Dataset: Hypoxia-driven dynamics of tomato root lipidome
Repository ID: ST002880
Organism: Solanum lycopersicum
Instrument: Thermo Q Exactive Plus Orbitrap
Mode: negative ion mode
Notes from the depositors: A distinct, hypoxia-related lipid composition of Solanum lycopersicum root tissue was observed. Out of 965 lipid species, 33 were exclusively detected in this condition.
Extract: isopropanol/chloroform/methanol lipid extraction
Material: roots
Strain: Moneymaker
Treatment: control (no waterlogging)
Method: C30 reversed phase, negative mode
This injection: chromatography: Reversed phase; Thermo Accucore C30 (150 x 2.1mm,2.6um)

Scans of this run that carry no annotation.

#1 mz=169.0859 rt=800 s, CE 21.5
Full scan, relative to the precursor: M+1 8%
strong (>30%): 125.0958 169.0860 70.9211
medium (5-30%): 154.0501

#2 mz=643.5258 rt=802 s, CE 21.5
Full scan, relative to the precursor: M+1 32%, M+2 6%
strong (>30%): 68.9939 112.9841
medium (5-30%): 68.9981
weak (<5%): 154.2025 455.0244 467.8266 58.9135 58.0260

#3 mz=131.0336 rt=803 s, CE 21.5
strong (>30%): 113.9248 87.0436 99.9243 85.0643 131.0335

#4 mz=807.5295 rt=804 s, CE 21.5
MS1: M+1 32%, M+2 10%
strong (>30%): 807.5289
weak (<5%): 265.1648 607.1140 115.9913 141.8746

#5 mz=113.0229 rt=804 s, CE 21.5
strong (>30%): 68.9942

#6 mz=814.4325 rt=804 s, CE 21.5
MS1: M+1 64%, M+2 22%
strong (>30%): 814.4329
medium (5-30%): 754.3865 796.4196 279.2315
weak (<5%): 758.2493 395.0477 142.0662 71.0215 91.1086 121.1233

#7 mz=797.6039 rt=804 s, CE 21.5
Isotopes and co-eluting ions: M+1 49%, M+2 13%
strong (>30%): 737.5830 288.2925
medium (5-30%): 241.2168 466.2930 81.9560

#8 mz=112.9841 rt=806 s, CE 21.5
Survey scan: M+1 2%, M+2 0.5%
strong (>30%): 68.9942
medium (5-30%): 112.9841

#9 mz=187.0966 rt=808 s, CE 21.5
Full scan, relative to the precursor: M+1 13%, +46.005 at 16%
strong (>30%): 187.0968 125.0958
medium (5-30%): 159.8925 142.8968 158.8917 143.8982 126.0994

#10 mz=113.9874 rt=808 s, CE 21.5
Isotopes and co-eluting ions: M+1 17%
strong (>30%): 69.9975 68.9942
medium (5-30%): 70.9449 113.9874 70.9492 97.9300 98.9361 84.9155 95.9956

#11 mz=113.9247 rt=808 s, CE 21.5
strong (>30%): 68.9942 69.9976 113.9249
medium (5-30%): 97.9297

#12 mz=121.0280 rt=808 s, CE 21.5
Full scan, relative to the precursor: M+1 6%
strong (>30%): 121.0280
medium (5-30%): 97.2665
weak (<5%): 65.1143 75.7994

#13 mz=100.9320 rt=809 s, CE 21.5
strong (>30%): 100.9321
medium (5-30%): 71.1732
weak (<5%): 90.1351 55.5345 94.2783 79.4606

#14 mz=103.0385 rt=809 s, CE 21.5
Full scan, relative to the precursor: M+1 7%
strong (>30%): 57.0331 103.0382
medium (5-30%): 59.0485 75.8782

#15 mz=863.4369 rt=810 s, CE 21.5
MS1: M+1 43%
strong (>30%): 555.2018 771.4234 579.2029 511.2109
medium (5-30%): 535.2118 176.7839 183.1373 518.0068 144.8941 439.8201

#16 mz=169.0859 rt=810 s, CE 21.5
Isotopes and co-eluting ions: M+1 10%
strong (>30%): 125.0958 169.0856 70.9205
medium (5-30%): 126.0288 126.1477

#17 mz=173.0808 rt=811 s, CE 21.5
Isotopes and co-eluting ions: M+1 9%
strong (>30%): 173.0807 111.0801
medium (5-30%): 153.2012 69.9527 81.0025

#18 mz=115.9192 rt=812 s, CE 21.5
strong (>30%): 115.9192
medium (5-30%): 99.9242

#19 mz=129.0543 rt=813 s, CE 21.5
strong (>30%): 85.0278 100.9675 65.0391 88.9552

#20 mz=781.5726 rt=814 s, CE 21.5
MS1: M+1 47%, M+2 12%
strong (>30%): 288.2925 781.5693 241.2175
medium (5-30%): 510.2806 578.5363 324.7490 133.1701 372.0929

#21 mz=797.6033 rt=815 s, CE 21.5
strong (>30%): 737.5823 288.2919
medium (5-30%): 241.2162 687.1055 299.8609 252.9752 647.1245

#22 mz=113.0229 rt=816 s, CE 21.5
strong (>30%): 68.9942

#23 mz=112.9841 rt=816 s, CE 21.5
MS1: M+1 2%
strong (>30%): 68.9942
medium (5-30%): 112.9841

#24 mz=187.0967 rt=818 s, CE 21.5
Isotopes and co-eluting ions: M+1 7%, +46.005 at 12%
strong (>30%): 187.0967 125.0956
medium (5-30%): 159.8932 142.8970
weak (<5%): 158.8928 143.8976 169.0854 54.9379 107.0930 96.0999

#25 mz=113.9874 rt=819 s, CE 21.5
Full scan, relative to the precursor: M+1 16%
strong (>30%): 68.9942 69.9976
medium (5-30%): 113.9876
weak (<5%): 93.9194 59.0487 107.9487 71.8829

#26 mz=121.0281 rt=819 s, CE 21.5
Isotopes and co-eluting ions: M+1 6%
strong (>30%): 121.0280
weak (<5%): 66.9196 108.8930 101.0221

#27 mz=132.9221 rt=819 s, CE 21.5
strong (>30%): 115.9193
medium (5-30%): 132.9223 100.9320
weak (<5%): 116.9198

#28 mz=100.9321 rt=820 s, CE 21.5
strong (>30%): 100.9320
weak (<5%): 50.0491

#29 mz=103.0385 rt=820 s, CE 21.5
strong (>30%): 57.0329 59.0486 103.0386
medium (5-30%): 59.0126

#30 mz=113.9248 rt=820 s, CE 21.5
strong (>30%): 68.9942 69.9975 113.9248
medium (5-30%): 70.9638 70.9679
weak (<5%): 76.0292 57.0330

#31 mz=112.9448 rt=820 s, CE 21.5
strong (>30%): 68.9942

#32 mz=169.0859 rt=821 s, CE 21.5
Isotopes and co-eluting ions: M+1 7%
strong (>30%): 125.0957 169.0865
medium (5-30%): 103.0663 59.9667 104.1441
weak (<5%): 57.9214 82.0678

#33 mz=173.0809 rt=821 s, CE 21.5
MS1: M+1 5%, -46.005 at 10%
strong (>30%): 173.0809 111.0800
medium (5-30%): 70.8637 70.8594 56.7902 50.8881 112.6186 126.3364 97.2673
weak (<5%): 63.1226

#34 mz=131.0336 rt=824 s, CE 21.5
strong (>30%): 87.0434 113.9249 85.0644 131.0336 121.0951
medium (5-30%): 115.9664

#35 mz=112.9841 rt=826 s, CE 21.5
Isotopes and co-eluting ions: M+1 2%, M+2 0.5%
strong (>30%): 68.9942
medium (5-30%): 112.9841

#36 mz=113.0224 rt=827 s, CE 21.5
strong (>30%): 68.9942

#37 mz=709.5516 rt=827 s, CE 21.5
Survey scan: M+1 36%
strong (>30%): 288.2924 709.5504 241.2168
medium (5-30%): 438.2607
weak (<5%): 288.2446 280.2004 507.1660

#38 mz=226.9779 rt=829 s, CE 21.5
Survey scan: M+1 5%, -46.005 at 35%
strong (>30%): 112.9840 71.2348
medium (5-30%): 68.9942 109.6125 52.8064 50.6186

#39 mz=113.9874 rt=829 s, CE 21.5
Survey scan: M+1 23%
strong (>30%): 68.9942 69.9975
medium (5-30%): 113.9872 97.9296
weak (<5%): 57.0562

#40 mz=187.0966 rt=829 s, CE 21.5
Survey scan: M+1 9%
strong (>30%): 187.0966 125.0957
medium (5-30%): 159.8925 158.8922 143.8982
weak (<5%): 115.8979 158.9851 174.9356 121.0259 104.1088

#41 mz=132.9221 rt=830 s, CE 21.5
strong (>30%): 115.9192
medium (5-30%): 132.9220 100.9322
weak (<5%): 116.9194

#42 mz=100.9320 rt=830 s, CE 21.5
strong (>30%): 100.9320
weak (<5%): 90.0138 78.0029

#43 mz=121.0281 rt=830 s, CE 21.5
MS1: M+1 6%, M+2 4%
strong (>30%): 121.0280
medium (5-30%): 70.9247 70.9289

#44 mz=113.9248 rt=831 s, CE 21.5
strong (>30%): 68.9942 69.9975 113.9248
medium (5-30%): 97.9298

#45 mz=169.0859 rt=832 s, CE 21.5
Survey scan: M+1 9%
strong (>30%): 125.0957 169.0858
medium (5-30%): 125.0593 71.0484 108.9458 76.9386

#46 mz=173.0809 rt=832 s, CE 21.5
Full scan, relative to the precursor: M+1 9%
strong (>30%): 173.0807 111.0803
medium (5-30%): 116.9272 59.0122 154.9892 115.9187

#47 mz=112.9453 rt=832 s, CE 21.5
strong (>30%): 68.9942

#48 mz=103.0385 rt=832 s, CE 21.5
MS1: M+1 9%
strong (>30%): 57.0330
medium (5-30%): 59.0486 103.0385

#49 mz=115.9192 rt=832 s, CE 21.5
strong (>30%): 115.9192
medium (5-30%): 99.9242
weak (<5%): 70.9069 70.9025 100.9244

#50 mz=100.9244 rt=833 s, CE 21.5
strong (>30%): 100.9245
weak (<5%): 69.0190

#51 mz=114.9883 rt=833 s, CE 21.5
strong (>30%): 99.9243 68.9941
medium (5-30%): 97.9300 78.9705 78.9593 114.9881 99.0271

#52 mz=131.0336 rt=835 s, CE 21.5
strong (>30%): 113.9245 87.0436 85.0642
medium (5-30%): 99.9241 131.0336

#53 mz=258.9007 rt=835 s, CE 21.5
strong (>30%): 200.8581 70.2631
weak (<5%): 100.7123 104.2662 71.7560 66.3510 250.4611 103.3237

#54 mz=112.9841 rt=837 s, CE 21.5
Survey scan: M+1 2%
strong (>30%): 68.9942
medium (5-30%): 112.9841

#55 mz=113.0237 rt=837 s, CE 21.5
strong (>30%): 68.9942

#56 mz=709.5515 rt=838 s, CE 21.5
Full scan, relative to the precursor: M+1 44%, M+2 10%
strong (>30%): 288.2924 709.5511 241.2168
medium (5-30%): 438.2621

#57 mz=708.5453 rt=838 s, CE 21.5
strong (>30%): 287.2860 241.2168 708.5474
medium (5-30%): 288.2927 438.2625
weak (<5%): 140.0108 467.4171 166.0779 151.1434 333.0638

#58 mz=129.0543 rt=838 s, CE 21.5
strong (>30%): 71.2313 71.2354 85.0280 129.0544
medium (5-30%): 70.7448 63.2492

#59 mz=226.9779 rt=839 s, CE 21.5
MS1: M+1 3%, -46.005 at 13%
strong (>30%): 112.9841
medium (5-30%): 68.9941

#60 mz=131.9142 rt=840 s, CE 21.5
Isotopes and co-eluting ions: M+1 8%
strong (>30%): 115.9192
medium (5-30%): 99.9239
weak (<5%): 100.9318 74.0514 60.0414 82.9132 89.0023

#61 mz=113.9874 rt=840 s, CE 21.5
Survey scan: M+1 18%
strong (>30%): 68.9942 69.9975
medium (5-30%): 113.9875 97.9299
weak (<5%): 102.8958 59.0485 57.0332

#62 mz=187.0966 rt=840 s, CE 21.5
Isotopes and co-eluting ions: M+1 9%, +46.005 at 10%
strong (>30%): 187.0966 125.0959
medium (5-30%): 159.8925 158.8914 143.8973 142.8969
weak (<5%): 133.8720

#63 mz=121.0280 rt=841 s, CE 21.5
strong (>30%): 121.0281
medium (5-30%): 94.0283
weak (<5%): 73.0774 63.0637

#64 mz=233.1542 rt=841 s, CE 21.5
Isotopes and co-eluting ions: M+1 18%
strong (>30%): 233.1542
medium (5-30%): 70.9450
weak (<5%): 83.0484 201.9386 188.9418 154.1047

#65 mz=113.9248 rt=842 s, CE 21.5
strong (>30%): 68.9942 69.9975 113.9248
medium (5-30%): 59.0486
weak (<5%): 97.9296 59.0843 53.0052

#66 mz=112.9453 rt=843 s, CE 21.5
strong (>30%): 68.9942

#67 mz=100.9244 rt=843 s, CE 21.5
strong (>30%): 100.9321 100.9244 99.9243
weak (<5%): 101.0229

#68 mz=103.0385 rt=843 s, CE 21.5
strong (>30%): 57.0330 103.0385
medium (5-30%): 59.0485 100.9241 67.0605

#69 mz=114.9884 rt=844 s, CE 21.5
strong (>30%): 99.9243 68.9942
medium (5-30%): 97.9299

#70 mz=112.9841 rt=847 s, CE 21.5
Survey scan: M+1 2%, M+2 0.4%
strong (>30%): 68.9942
medium (5-30%): 112.9841

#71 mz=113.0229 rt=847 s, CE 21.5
strong (>30%): 68.9941

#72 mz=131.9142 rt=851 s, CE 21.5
strong (>30%): 115.9193
medium (5-30%): 71.2326 99.9242
weak (<5%): 100.9321 90.6370 60.1444 85.4618

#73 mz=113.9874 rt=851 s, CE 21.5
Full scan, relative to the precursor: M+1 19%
strong (>30%): 68.9941 69.9975
medium (5-30%): 113.9873 97.9300

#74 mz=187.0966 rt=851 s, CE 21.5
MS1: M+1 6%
strong (>30%): 187.0966 125.0959
medium (5-30%): 159.8927 158.8916 142.8968 143.8976
weak (<5%): 75.8734

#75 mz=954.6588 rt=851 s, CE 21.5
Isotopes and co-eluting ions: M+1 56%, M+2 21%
strong (>30%): 736.4921 279.2326
medium (5-30%): 277.2172
weak (<5%): 736.3590 474.2593

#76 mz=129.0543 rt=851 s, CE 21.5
strong (>30%): 71.2318
medium (5-30%): 129.0541 60.6968 109.1620

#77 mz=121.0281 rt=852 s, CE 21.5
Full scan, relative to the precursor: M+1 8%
strong (>30%): 121.0280
medium (5-30%): 70.9258
weak (<5%): 66.0484 69.0019 76.9977

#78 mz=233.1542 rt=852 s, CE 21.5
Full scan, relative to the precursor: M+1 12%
strong (>30%): 233.1542
medium (5-30%): 70.9442
weak (<5%): 83.0488

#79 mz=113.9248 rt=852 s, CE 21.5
strong (>30%): 68.9942 69.9975 113.9247
medium (5-30%): 97.9300

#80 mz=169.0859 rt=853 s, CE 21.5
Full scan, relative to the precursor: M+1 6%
strong (>30%): 125.0957 169.0858
medium (5-30%): 71.0484

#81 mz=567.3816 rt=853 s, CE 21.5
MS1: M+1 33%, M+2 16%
strong (>30%): 567.3817
medium (5-30%): 521.3408
weak (<5%): 63.0437 63.0408 225.0686 158.9995 84.0594 112.0092

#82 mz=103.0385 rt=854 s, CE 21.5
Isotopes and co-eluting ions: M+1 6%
strong (>30%): 57.0330 70.9644 103.0384
medium (5-30%): 94.0772 59.0122

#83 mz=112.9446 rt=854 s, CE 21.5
strong (>30%): 68.9942

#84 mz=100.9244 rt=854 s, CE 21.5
strong (>30%): 100.9245
weak (<5%): 98.0463

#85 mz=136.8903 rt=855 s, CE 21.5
strong (>30%): 136.8905
medium (5-30%): 93.0331 93.0444 87.0550 118.8812

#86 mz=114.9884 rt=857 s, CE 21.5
strong (>30%): 99.9243 68.9942
medium (5-30%): 97.9298

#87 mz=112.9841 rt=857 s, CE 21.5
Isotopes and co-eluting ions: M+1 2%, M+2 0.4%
strong (>30%): 68.9942
medium (5-30%): 112.9841

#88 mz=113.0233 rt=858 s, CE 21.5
strong (>30%): 68.9942

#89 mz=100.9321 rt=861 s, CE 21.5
strong (>30%): 100.9321
weak (<5%): 93.1197 57.9832

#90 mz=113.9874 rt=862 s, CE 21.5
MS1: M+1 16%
strong (>30%): 68.9942 69.9975
medium (5-30%): 113.9876 97.9296
weak (<5%): 59.0488 57.0328 64.9637

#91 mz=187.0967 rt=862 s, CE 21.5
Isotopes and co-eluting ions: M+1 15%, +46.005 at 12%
strong (>30%): 187.0967 125.0957
medium (5-30%): 71.0848 159.8928 158.8917 142.8968 143.8972
weak (<5%): 99.9240

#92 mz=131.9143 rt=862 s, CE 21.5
strong (>30%): 115.9193
medium (5-30%): 99.9243 97.2693 100.9320 97.2628
weak (<5%): 97.8084 56.7252 107.3257 83.7807

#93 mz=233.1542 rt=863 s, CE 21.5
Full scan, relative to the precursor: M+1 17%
strong (>30%): 233.1542
medium (5-30%): 70.9280
weak (<5%): 70.9239 188.9422 100.9933 157.9678 210.0013

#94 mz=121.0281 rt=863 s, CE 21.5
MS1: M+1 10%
strong (>30%): 121.0281
medium (5-30%): 70.8706
weak (<5%): 81.6696 91.5065 116.8847 61.0707 77.8602

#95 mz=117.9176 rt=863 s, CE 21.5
strong (>30%): 99.9242 117.9178
medium (5-30%): 100.9245
weak (<5%): 60.9861 113.0097 58.8898

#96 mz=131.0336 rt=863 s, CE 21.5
strong (>30%): 113.9249 87.0435 99.9241
medium (5-30%): 85.0644 131.0334

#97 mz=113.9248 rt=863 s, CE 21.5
strong (>30%): 68.9942 69.9975 113.9248
medium (5-30%): 97.9297

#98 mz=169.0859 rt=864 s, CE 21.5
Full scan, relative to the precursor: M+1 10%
strong (>30%): 125.0958 169.0858
medium (5-30%): 71.0487 154.9619 56.0412

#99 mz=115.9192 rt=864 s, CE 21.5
strong (>30%): 115.9192
medium (5-30%): 99.9242

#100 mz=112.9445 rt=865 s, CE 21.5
strong (>30%): 68.9942

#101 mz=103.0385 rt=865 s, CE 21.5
strong (>30%): 69.0288 69.0331 57.0331
medium (5-30%): 103.0386 100.9245 59.0488

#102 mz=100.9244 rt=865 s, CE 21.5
strong (>30%): 100.9245
weak (<5%): 67.9797

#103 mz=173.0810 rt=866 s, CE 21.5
strong (>30%): 173.0810 111.0801
medium (5-30%): 99.9243 116.9269 59.0123

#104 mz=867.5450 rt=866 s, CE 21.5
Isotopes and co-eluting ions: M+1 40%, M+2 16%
strong (>30%): 112.9841
medium (5-30%): 68.9943
weak (<5%): 543.5743 486.1998

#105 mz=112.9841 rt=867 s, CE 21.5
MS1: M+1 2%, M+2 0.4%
strong (>30%): 68.9942
medium (5-30%): 112.9841

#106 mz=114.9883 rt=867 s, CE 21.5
strong (>30%): 99.9243 68.9942
medium (5-30%): 97.9299 114.9884 75.0071 75.9271 54.9291 55.9310 69.9562

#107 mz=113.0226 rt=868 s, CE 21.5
strong (>30%): 68.9942
weak (<5%): 69.0934

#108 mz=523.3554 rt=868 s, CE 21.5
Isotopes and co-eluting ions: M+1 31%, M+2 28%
strong (>30%): 523.3550
weak (<5%): 55.0234 388.7014 159.9475

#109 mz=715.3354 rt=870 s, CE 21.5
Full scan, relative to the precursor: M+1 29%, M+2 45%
strong (>30%): 112.9841
medium (5-30%): 68.9941 279.2328 255.2325
weak (<5%): 565.3676 186.0937 266.0617 254.8955 60.0634 84.8863

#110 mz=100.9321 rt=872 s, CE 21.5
strong (>30%): 100.9321
medium (5-30%): 70.5569
weak (<5%): 70.5611 69.7455 57.8481 69.7529 94.2560 60.1742 61.8309

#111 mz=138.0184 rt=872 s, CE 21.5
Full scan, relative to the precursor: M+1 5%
strong (>30%): 138.0184
medium (5-30%): 108.0201 102.8762 96.0861 68.0275

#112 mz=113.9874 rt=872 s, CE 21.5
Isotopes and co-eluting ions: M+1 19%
strong (>30%): 68.9942 69.9975
medium (5-30%): 113.9876 97.9297
weak (<5%): 57.0329 107.0946 59.0486

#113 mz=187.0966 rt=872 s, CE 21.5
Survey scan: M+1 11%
strong (>30%): 187.0967 125.0956
medium (5-30%): 159.8928 158.8920
weak (<5%): 143.8979 142.8974 113.9244 157.9301

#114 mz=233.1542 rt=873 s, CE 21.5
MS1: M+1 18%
strong (>30%): 233.1542
weak (<5%): 71.0869 83.0486 71.0827

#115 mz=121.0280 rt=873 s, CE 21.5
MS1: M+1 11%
strong (>30%): 121.0281
medium (5-30%): 70.2621
weak (<5%): 50.5823 53.6772 91.7060 90.7476 50.3893

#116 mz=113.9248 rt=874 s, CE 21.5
strong (>30%): 68.9942 69.9975 113.9248
medium (5-30%): 97.9299
weak (<5%): 57.0330 74.9564 104.0426 64.0228

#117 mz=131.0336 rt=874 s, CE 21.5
strong (>30%): 113.9248 87.0435 85.0643 131.0334
medium (5-30%): 99.0726 103.9045

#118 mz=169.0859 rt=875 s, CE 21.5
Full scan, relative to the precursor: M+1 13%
strong (>30%): 125.0957 169.0859
medium (5-30%): 71.0488 125.0590 165.1074
